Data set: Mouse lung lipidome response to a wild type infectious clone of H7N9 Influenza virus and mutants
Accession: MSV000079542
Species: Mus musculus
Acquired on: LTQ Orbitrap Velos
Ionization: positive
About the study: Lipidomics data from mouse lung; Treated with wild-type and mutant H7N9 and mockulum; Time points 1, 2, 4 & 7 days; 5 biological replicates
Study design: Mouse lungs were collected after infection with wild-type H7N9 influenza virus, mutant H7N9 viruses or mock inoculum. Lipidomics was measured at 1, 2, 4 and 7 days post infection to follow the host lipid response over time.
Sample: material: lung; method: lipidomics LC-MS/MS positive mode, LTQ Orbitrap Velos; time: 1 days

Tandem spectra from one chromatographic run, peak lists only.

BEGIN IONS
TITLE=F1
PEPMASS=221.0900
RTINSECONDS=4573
90.953 7
102.953 13
104.968 32
116.968 21
118.984 315
133.000 23
136.995 10
161.031 293
179.041 78
221.088 999
END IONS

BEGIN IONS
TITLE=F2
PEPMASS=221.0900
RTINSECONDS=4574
95.129 31
111.047 27
119.035 32
137.105 43
138.115 37
149.137 34
151.102 45
161.124 368
162.108 46
163.145 123
165.185 110
175.177 114
179.148 127
185.044 37
186.089 26
193.101 112
203.119 999
204.076 77
END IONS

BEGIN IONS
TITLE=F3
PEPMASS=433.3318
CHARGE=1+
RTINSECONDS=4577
85.079 317
99.053 130
127.049 570
141.084 640
148.945 164
208.924 35
210.894 43
275.020 999
288.177 58
289.096 910
293.106 320
307.123 289
318.869 50
320.861 315
322.872 261
373.138 34
415.350 177
416.241 62
END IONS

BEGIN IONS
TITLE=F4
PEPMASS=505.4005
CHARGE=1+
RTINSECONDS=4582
165.173 56
281.111 75
282.083 59
333.281 56
405.382 62
417.497 63
429.401 89
431.487 55
445.305 78
447.370 157
459.510 85
460.367 116
469.480 97
470.412 130
486.834 170
487.532 999
488.479 313
497.006 138
END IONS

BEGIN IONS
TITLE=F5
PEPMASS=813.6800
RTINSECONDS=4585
184.014 999
184.850 41
628.582 81
683.566 20
752.834 23
753.803 36
777.770 35
795.729 413
796.774 70
END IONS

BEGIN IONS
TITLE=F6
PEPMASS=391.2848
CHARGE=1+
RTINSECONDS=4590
113.082 316
148.947 900
166.973 197
233.078 23
261.056 220
279.104 999
333.121 23
373.283 93
END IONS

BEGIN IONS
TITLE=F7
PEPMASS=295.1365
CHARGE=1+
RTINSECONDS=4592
109.128 53
123.136 71
137.158 69
149.179 92
157.170 50
159.156 73
177.180 45
219.200 47
221.160 67
235.128 119
237.079 826
249.290 92
253.219 93
259.260 138
267.310 54
276.245 55
277.226 999
278.245 112
END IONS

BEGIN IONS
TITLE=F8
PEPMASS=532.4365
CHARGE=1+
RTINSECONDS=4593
157.149 36
307.346 45
381.310 38
397.252 46
415.286 47
433.296 535
451.386 35
469.260 64
472.532 74
473.385 43
474.388 59
486.434 46
487.307 86
496.723 99
497.414 99
513.731 56
514.457 650
515.354 999
END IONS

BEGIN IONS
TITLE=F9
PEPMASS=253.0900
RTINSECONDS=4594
100.112 58
108.927 427
109.101 27
116.968 42
123.081 20
126.937 108
132.963 144
150.974 45
168.984 999
195.036 60
211.031 190
211.153 20
217.159 26
235.167 29
END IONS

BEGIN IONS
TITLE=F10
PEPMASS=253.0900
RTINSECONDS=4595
123.023 29
137.087 26
151.030 34
153.112 24
168.924 78
177.104 23
179.186 32
181.140 24
192.976 126
195.065 213
197.146 27
207.188 62
210.954 999
217.113 94
225.162 47
235.138 552
236.080 33
END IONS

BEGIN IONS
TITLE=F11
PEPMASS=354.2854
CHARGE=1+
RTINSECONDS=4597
103.041 999
175.023 696
337.248 312
END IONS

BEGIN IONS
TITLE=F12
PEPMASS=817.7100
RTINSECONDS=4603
184.021 999
185.001 189
185.930 75
632.646 33
672.714 21
676.791 21
677.736 29
757.108 22
757.800 52
759.462 30
760.253 29
771.952 21
781.924 38
782.748 25
799.076 108
799.792 498
800.652 156
801.652 30
END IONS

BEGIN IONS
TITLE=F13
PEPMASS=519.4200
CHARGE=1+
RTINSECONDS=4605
281.000 82
295.209 38
419.330 69
420.391 67
431.253 34
445.430 71
456.526 35
459.487 94
461.440 189
463.380 45
473.517 67
474.437 47
483.449 131
500.524 106
501.543 999
502.428 173
503.220 59
510.918 34
END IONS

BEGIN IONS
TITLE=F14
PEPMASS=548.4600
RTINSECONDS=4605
95.086 25
97.065 37
100.112 999
101.116 140
109.101 38
113.060 35
123.081 36
123.117 41
132.048 30
305.139 54
371.213 29
END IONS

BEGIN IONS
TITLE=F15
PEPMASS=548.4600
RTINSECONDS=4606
305.215 61
306.231 75
418.361 107
431.456 87
448.527 187
449.400 432
475.465 113
488.370 124
490.424 195
492.370 56
493.401 56
502.440 58
503.260 92
504.590 67
512.576 101
513.461 80
530.486 999
531.524 500
END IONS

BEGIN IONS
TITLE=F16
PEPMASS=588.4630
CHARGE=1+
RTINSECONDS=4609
142.138 322
360.308 71
447.460 75
455.461 105
458.374 145
489.261 234
500.375 76
501.486 78
528.286 315
529.366 94
530.480 169
544.464 103
552.455 116
553.486 129
569.841 107
570.619 999
571.601 451
579.926 83
END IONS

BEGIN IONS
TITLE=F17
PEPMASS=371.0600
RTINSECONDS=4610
106.126 55
111.018 43
128.991 201
147.001 198
195.017 193
241.118 248
258.119 43
259.173 825
294.958 112
310.208 42
311.120 132
313.246 53
325.334 58
329.003 999
352.377 171
353.228 460
354.221 106
355.089 394
END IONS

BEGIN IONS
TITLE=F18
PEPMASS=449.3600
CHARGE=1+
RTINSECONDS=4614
99.042 165
100.097 108
140.997 849
142.058 641
143.071 167
149.017 57
289.143 410
290.141 960
291.105 999
307.060 95
308.147 237
309.132 376
389.303 89
403.268 85
413.361 73
431.335 697
432.297 80
433.079 94
END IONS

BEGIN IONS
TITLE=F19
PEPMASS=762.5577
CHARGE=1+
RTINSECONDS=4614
100.112 999
184.074 692
185.077 31
495.267 73
551.329 151
607.392 114
663.455 28
END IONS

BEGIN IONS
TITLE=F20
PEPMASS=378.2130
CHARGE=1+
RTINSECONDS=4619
99.100 113
100.062 206
101.091 89
111.057 108
113.021 141
123.076 89
141.122 101
248.165 152
279.174 93
315.151 86
318.256 295
319.156 118
320.289 130
332.189 101
342.183 142
359.250 288
360.234 999
361.193 469
END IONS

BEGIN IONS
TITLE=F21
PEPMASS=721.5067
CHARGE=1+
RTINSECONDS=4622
90.015 41
100.112 197
106.113 37
123.143 47
181.925 35
184.073 999
185.078 108
232.202 38
306.892 42
474.135 40
484.692 46
702.172 43
END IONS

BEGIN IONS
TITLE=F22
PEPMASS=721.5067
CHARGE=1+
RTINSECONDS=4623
184.131 163
493.421 60
497.444 94
521.527 60
575.635 67
581.661 67
623.653 116
633.510 71
643.510 78
661.368 299
662.546 114
663.738 99
676.741 77
685.740 147
686.758 114
689.597 80
703.517 999
704.688 161
END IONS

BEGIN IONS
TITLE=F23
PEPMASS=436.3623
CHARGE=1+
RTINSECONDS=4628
100.081 695
322.919 47
324.088 35
324.891 67
337.280 28
376.305 43
377.411 21
378.353 21
390.296 59
391.257 999
392.214 29
400.346 23
401.246 42
417.401 33
418.330 287
419.323 139
END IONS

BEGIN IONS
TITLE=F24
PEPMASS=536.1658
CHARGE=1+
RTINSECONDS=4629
100.112 119
147.066 36
149.045 568
167.056 123
221.085 114
223.064 89
225.043 46
239.095 54
281.052 767
299.062 999
320.919 35
326.967 63
341.019 95
344.977 241
359.029 175
415.037 457
417.858 129
476.871 123
END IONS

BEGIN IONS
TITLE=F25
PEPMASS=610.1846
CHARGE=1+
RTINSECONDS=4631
100.112 73
149.045 141
167.056 41
221.084 274
239.095 121
266.999 40
281.052 122
283.263 61
285.010 292
299.062 185
344.977 50
355.070 999
400.985 108
415.037 94
418.996 64
END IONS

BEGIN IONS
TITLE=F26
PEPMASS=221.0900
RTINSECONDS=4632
90.953 20
102.953 40
104.968 83
116.968 60
118.984 765
133.000 48
136.995 19
161.031 484
179.041 170
221.088 999
END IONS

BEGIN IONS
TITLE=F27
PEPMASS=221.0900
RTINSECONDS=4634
109.140 107
111.147 37
113.068 30
121.125 50
125.033 39
133.091 102
137.097 48
151.169 41
159.089 27
161.016 352
163.151 163
165.205 151
175.127 88
177.181 31
179.190 158
191.155 26
203.133 999
203.932 73
END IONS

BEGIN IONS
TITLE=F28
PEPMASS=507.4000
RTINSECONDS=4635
123.135 24
151.150 26
363.371 22
389.362 23
407.407 23
419.251 26
431.404 27
447.274 115
448.352 89
449.304 75
449.955 33
461.319 166
462.410 999
463.271 34
471.422 88
488.542 27
489.465 796
490.475 131
END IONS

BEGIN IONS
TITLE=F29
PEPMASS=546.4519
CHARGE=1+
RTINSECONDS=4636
446.074 31
447.344 999
486.269 24
488.473 24
527.659 28
528.545 113
529.364 185
END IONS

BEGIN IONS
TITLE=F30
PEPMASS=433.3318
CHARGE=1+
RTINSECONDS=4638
85.094 319
99.059 172
127.057 593
141.068 635
148.952 206
208.816 38
211.013 39
275.135 895
287.955 32
289.108 999
293.129 294
307.132 247
318.987 59
320.888 482
322.913 345
373.295 36
415.363 200
416.288 68
END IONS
